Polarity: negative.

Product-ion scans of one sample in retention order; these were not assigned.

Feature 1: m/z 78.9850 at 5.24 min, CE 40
top (> 50 %):
63.961
mid (4–15 %):
78.985

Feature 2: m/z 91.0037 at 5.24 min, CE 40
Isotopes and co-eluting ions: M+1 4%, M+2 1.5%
top (> 50 %):
65.013
high (15–50 %):
83.051

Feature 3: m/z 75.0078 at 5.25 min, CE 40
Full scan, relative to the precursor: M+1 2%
top (> 50 %):
75.008
mid (4–15 %):
72.992
low (≤ 4 %):
55.057

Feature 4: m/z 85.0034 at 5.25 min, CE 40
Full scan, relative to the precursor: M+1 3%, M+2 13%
top (> 50 %):
85.003
mid (4–15 %):
57.992

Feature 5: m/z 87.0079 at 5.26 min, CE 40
top (> 50 %):
87.002

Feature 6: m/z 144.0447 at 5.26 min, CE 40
top (> 50 %):
144.044
low (≤ 4 %):
53.333; 90.275; 100.075

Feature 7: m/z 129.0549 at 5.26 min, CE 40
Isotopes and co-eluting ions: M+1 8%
top (> 50 %):
85.028; 129.055

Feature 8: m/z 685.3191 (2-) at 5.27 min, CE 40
top (> 50 %):
685.325
high (15–50 %):
227.141
mid (4–15 %):
113.071; 116.070; 183.150; 324.159; 667.319; 676.309
low (≤ 4 %):
128.034; 166.087

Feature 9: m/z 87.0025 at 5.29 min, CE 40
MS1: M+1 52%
top (> 50 %):
87.002

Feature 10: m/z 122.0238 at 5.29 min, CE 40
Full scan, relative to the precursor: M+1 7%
top (> 50 %):
94.029; 122.022
mid (4–15 %):
78.034
low (≤ 4 %):
70.950

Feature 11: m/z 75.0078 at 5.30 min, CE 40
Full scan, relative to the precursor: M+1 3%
top (> 50 %):
75.008
mid (4–15 %):
72.992

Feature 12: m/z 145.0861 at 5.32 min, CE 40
top (> 50 %):
99.080; 145.085
high (15–50 %):
100.932; 115.920; 117.034
mid (4–15 %):
80.964; 101.060
